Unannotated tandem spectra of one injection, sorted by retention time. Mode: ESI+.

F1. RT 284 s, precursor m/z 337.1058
81.067 ... 8
90.978 ... 8
123.037 ... 8
141.016 ... 10
180.103 ... 56
181.106 ... 26
203.026 ... 9
211.147 ... 10
221.102 ... 10
222.035 ... 11
241.025 ... 9
241.054 ... 17
244.083 ... 10
251.024 ... 9
275.988 ... 8
276.887 ... 11
278.059 ... 8
284.040 ... 9
286.120 ... 10
316.141 ... 13
331.186 ... 9
337.107 ... 100

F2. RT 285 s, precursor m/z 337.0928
80.947 ... 23
86.059 ... 20
86.974 ... 18
180.104 ... 100
181.112 ... 23
194.950 ... 18
204.033 ... 20
205.007 ... 23
210.907 ... 19
214.917 ... 19
222.047 ... 20
226.939 ... 27
240.055 ... 47
243.145 ... 17
252.067 ... 20
275.073 ... 19
294.191 ... 30
304.169 ... 38
313.097 ... 21
316.146 ... 21
317.145 ... 18
326.168 ... 22

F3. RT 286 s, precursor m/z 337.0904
99.984 ... 42
121.045 ... 32
123.009 ... 32
124.076 ... 30
125.076 ... 40
180.102 ... 93
181.109 ... 32
186.986 ... 45
190.089 ... 32
210.042 ... 38
236.066 ... 37
265.024 ... 37
268.938 ... 32
289.985 ... 41
303.170 ... 100
308.980 ... 55
312.680 ... 37
313.949 ... 40
324.152 ... 41
329.681 ... 45
335.192 ... 32
335.230 ... 34

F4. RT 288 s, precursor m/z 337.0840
99.985 ... 24
105.069 ... 25
110.976 ... 20
152.936 ... 24
169.071 ... 17
179.000 ... 23
180.106 ... 37
186.926 ... 25
248.981 ... 44
257.307 ... 20
259.189 ... 20
261.978 ... 38
289.970 ... 32
291.010 ... 20
307.055 ... 35
313.756 ... 33
313.901 ... 17
317.012 ... 35
317.147 ... 20
331.214 ... 100
333.867 ... 21
335.231 ... 22

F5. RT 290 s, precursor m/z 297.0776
128.064 ... 85
136.932 ... 55
166.084 ... 73
168.037 ... 93
183.083 ... 60
195.015 ... 55
195.088 ... 58
211.086 ... 73
223.128 ... 55
226.120 ... 90
227.069 ... 55
241.070 ... 58
243.033 ... 55
250.943 ... 55
266.975 ... 63
267.062 ... 100
272.876 ... 55
273.008 ... 100
273.135 ... 67
276.092 ... 65
278.024 ... 88
287.123 ... 70

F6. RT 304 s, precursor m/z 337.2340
126.028 ... 49
129.103 ... 61
137.089 ... 49
187.993 ... 41
198.937 ... 47
208.981 ... 51
214.868 ... 35
214.976 ... 84
215.038 ... 100
218.950 ... 41
235.267 ... 51
290.906 ... 41
291.083 ... 47
296.909 ... 43
297.011 ... 59
308.910 ... 39
313.045 ... 80
315.136 ... 61
317.175 ... 65
331.066 ... 53
331.219 ... 35
335.222 ... 67

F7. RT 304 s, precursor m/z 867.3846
116.910 ... 8
201.016 ... 9
331.132 ... 10
406.763 ... 8
416.060 ... 9
423.351 ... 8
437.190 ... 13
453.166 ... 100
454.175 ... 43
455.183 ... 10
456.197 ... 8
457.160 ... 9
467.488 ... 8
499.014 ... 8
614.473 ... 11
630.348 ... 10
678.436 ... 11
752.855 ... 11
761.125 ... 8
770.042 ... 8
793.101 ... 8
836.982 ... 8

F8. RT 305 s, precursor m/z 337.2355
83.086 ... 21
119.086 ... 17
121.103 ... 14
163.003 ... 21
196.990 ... 19
226.887 ... 14
232.172 ... 29
250.942 ... 22
265.023 ... 14
278.912 ... 21
291.186 ... 16
296.009 ... 14
303.172 ... 19
309.957 ... 14
312.974 ... 16
316.154 ... 24
319.226 ... 14
328.707 ... 17
332.215 ... 16
335.146 ... 15
335.200 ... 17
337.235 ... 100

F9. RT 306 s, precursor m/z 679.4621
172.952 ... 10
175.151 ... 8
184.074 ... 10
220.988 ... 8
261.232 ... 9
342.874 ... 11
405.128 ... 10
406.773 ... 8
407.056 ... 8
421.207 ... 10
466.323 ... 10
476.081 ... 8
479.215 ... 9
497.267 ... 8
526.788 ... 8
544.413 ... 8
554.698 ... 7
612.981 ... 7
637.475 ... 8
648.235 ... 9
677.839 ... 8
679.454 ... 100

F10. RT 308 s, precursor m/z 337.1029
96.083 ... 8
118.060 ... 5
123.045 ... 6
142.944 ... 6
180.102 ... 6
186.918 ... 5
195.052 ... 9
229.070 ... 7
240.012 ... 6
248.241 ... 6
248.942 ... 8
255.069 ... 6
292.923 ... 6
293.897 ... 7
294.235 ... 5
303.084 ... 7
305.111 ... 8
317.182 ... 5
335.107 ... 5
335.193 ... 5
335.221 ... 9
337.104 ... 100

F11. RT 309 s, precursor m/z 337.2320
144.089 ... 10
164.987 ... 16
205.051 ... 14
220.959 ... 11
222.047 ... 15
227.052 ... 20
245.152 ... 15
252.023 ... 13
252.938 ... 10
259.092 ... 11
271.056 ... 10
274.921 ... 10
281.062 ... 14
291.035 ... 21
303.981 ... 17
304.094 ... 16
305.095 ... 20
319.201 ... 11
321.032 ... 13
331.214 ... 14
335.202 ... 11
337.236 ... 100

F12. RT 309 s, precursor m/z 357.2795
77.934 ... 10
81.069 ... 13
83.085 ... 7
119.087 ... 11
121.099 ... 7
133.059 ... 9
135.117 ... 17
147.119 ... 8
158.983 ... 7
161.134 ... 9
163.013 ... 7
175.153 ... 16
193.122 ... 11
199.145 ... 7
209.153 ... 10
221.153 ... 10
229.192 ... 9
256.231 ... 7
275.201 ... 11
283.198 ... 8
337.222 ... 12
357.283 ... 100

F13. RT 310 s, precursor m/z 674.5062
142.007 ... 89
209.114 ... 72
211.139 ... 81
226.033 ... 89
229.061 ... 72
273.175 ... 81
275.945 ... 83
276.147 ... 78
311.245 ... 94
312.133 ... 75
316.154 ... 69
357.214 ... 75
357.277 ... 100
401.113 ... 67
403.052 ... 75
449.269 ... 83
488.242 ... 94
515.201 ... 89
561.063 ... 72
627.002 ... 83
651.727 ... 86
674.512 ... 92

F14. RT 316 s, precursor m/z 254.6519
81.070 ... 20
93.071 ... 24
107.084 ... 15
130.046 ... 15
144.062 ... 16
147.114 ... 16
151.068 ... 15
170.079 ... 36
176.104 ... 16
177.084 ... 24
184.092 ... 21
187.096 ... 17
189.042 ... 41
193.101 ... 16
197.100 ... 55
204.970 ... 15
216.136 ... 16
225.133 ... 100
229.090 ... 15
234.138 ... 70
243.146 ... 28
249.117 ... 17

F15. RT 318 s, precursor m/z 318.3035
79.054 ... 9
81.070 ... 8
107.069 ... 6
133.103 ... 8
150.898 ... 6
177.161 ... 9
190.930 ... 7
204.916 ... 8
206.957 ... 8
210.871 ... 10
224.054 ... 9
224.943 ... 7
227.038 ... 7
262.261 ... 9
262.826 ... 9
277.843 ... 10
282.282 ... 18
283.281 ... 7
288.903 ... 7
309.673 ... 8
315.112 ... 6
318.302 ... 100

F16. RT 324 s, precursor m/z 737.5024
184.073 ... 3
251.013 ... 3
277.764 ... 3
290.041 ... 3
342.985 ... 3
376.898 ... 3
421.069 ... 3
423.823 ... 3
471.078 ... 3
567.086 ... 3
582.244 ... 3
598.943 ... 3
645.709 ... 3
649.192 ... 3
649.974 ... 3
663.482 ... 3
668.427 ... 3
673.024 ... 4
725.611 ... 4
730.809 ... 3
735.731 ... 3
737.504 ... 100

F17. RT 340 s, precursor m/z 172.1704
83.088 ... 5
95.086 ... 8
117.065 ... 7
125.133 ... 8
131.931 ... 16
150.013 ... 9
172.172 ... 100

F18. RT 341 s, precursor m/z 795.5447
80.952 ... 2
119.086 ... 2
177.097 ... 2
180.049 ... 2
236.999 ... 2
305.166 ... 2
327.653 ... 2
371.001 ... 2
451.039 ... 2
476.980 ... 2
495.097 ... 2
524.082 ... 2
526.262 ... 2
536.515 ... 2
576.608 ... 2
610.173 ... 2
614.737 ... 2
635.080 ... 2
706.018 ... 2
776.585 ... 2
793.598 ... 2
795.544 ... 100

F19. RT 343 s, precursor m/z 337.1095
90.978 ... 7
133.100 ... 10
144.094 ... 9
254.012 ... 5
258.006 ... 11
265.136 ... 5
276.127 ... 7
280.902 ... 6
295.113 ... 9
297.103 ... 6
306.103 ... 7
308.903 ... 5
317.194 ... 5
319.091 ... 7
319.165 ... 6
319.805 ... 7
329.204 ... 5
337.108 ... 100

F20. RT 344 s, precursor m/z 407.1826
154.940 ... 6
204.065 ... 5
208.204 ... 6
232.979 ... 6
244.007 ... 6
264.274 ... 6
267.941 ... 6
310.971 ... 6
317.247 ... 7
320.079 ... 6
326.953 ... 6
329.207 ... 6
331.058 ... 6
340.223 ... 5
350.309 ... 7
361.155 ... 9
361.699 ... 5
362.118 ... 7
375.011 ... 8
385.282 ... 6
405.262 ... 6
407.182 ... 100

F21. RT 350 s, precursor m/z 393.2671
117.913 ... 45
160.993 ... 70
166.097 ... 81
205.001 ... 34
206.927 ... 57
219.000 ... 49
246.992 ... 36
280.869 ... 38
307.183 ... 49
323.028 ... 51
327.969 ... 77
333.107 ... 34
335.952 ... 100
337.112 ... 47
337.211 ... 36
342.941 ... 64
343.021 ... 34
354.285 ... 43
360.008 ... 60
372.287 ... 79

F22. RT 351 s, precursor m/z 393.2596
192.890 ... 6
246.986 ... 7
253.044 ... 7
279.754 ... 6
289.151 ... 7
292.991 ... 7
293.153 ... 7
307.995 ... 6
311.879 ... 7
324.897 ... 8
327.995 ... 8
335.189 ... 8
337.103 ... 7
337.170 ... 9
338.016 ... 6
339.213 ... 6
347.207 ... 6
362.703 ... 6
363.443 ... 6
371.266 ... 7
391.339 ... 7
393.265 ... 100

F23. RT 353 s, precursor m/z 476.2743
84.024 ... 23
109.108 ... 39
165.033 ... 26
165.131 ... 26
166.053 ... 23
218.856 ... 31
277.096 ... 25
311.231 ... 24
313.277 ... 95
337.275 ... 34
339.295 ... 32
356.055 ... 31
395.158 ... 23
415.225 ... 45
433.238 ... 100
434.230 ... 48
435.113 ... 24
436.438 ... 29
444.250 ... 23
448.764 ... 23
451.750 ... 25
454.167 ... 27

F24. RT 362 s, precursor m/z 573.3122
139.109 ... 7
155.014 ... 7
216.980 ... 8
261.037 ... 7
313.272 ... 100
314.281 ... 27
374.994 ... 8
393.237 ... 9
398.480 ... 7
399.252 ... 7
404.208 ... 8
434.873 ... 14
437.185 ... 8
471.214 ... 8
513.533 ... 9
532.378 ... 7
537.285 ... 8
538.271 ... 10
542.679 ... 7
549.930 ... 7
555.278 ... 13
571.427 ... 9

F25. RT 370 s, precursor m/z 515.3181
104.109 ... 28
105.113 ... 6
140.070 ... 6
146.986 ... 7
150.134 ... 6
163.015 ... 11
164.992 ... 8
189.918 ... 7
229.997 ... 6
239.240 ... 6
277.215 ... 6
313.265 ... 7
358.152 ... 6
459.252 ... 75
460.256 ... 7
468.840 ... 7
469.275 ... 6
478.143 ... 9
485.129 ... 7
487.271 ... 7
512.252 ... 6
515.320 ... 100

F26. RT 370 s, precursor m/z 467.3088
90.976 ... 8
104.105 ... 7
119.085 ... 6
140.070 ... 6
170.113 ... 7
179.146 ... 6
194.938 ... 7
228.112 ... 7
241.905 ... 6
242.957 ... 7
259.078 ... 6
291.008 ... 8
327.288 ... 9
328.291 ... 6
332.304 ... 6
427.337 ... 7
433.259 ... 6
452.702 ... 9
464.289 ... 11
465.155 ... 6
465.301 ... 7
467.316 ... 100

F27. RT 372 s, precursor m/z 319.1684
85.099 ... 6
95.088 ... 6
136.118 ... 8
185.083 ... 5
205.007 ... 9
217.197 ... 6
224.852 ... 10
271.224 ... 6
276.140 ... 6
283.140 ... 9
285.177 ... 7
287.199 ... 6
290.051 ... 4
315.063 ... 4
315.965 ... 5
317.065 ... 5
317.151 ... 6
319.170 ... 100

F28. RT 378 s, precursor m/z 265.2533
81.064 ... 7
95.086 ... 18
97.098 ... 7
111.079 ... 5
121.101 ... 6
123.117 ... 9
135.115 ... 19
149.131 ... 12
154.939 ... 7
163.149 ... 12
195.020 ... 6
209.081 ... 5
218.007 ... 6
220.029 ... 7
236.923 ... 6
243.034 ... 5
247.243 ... 20
248.217 ... 5
248.247 ... 5
249.219 ... 5
259.120 ... 12
265.255 ... 100

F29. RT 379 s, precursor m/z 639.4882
152.151 ... 2
226.954 ... 2
285.965 ... 2
321.214 ... 19
322.215 ... 5
324.253 ... 2
336.104 ... 3
339.223 ... 89
339.284 ... 3
340.223 ... 22
341.201 ... 4
357.151 ... 5
357.233 ... 100
358.235 ... 14
359.241 ... 5
361.217 ... 3
375.180 ... 3
375.243 ... 43
376.220 ... 2
376.248 ... 4
464.704 ... 2
639.491 ... 76

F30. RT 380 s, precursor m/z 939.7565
321.212 ... 9
322.213 ... 2
339.222 ... 46
340.225 ... 9
341.228 ... 2
345.240 ... 11
357.232 ... 60
358.237 ... 11
375.242 ... 27
376.247 ... 3
639.489 ... 100
640.493 ... 42
641.492 ... 11

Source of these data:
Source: Homo sapiens
Instrument: impact
Preparation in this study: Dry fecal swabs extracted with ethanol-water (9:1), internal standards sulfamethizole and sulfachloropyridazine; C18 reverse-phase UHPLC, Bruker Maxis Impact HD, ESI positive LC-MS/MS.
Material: feces
Time: day 24
Clinical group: healthy
Extract: ethanol-water (9:1)
Method: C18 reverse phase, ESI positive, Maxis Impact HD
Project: Malawi Legume Study
Tags: Stool, metabolomics
Accession: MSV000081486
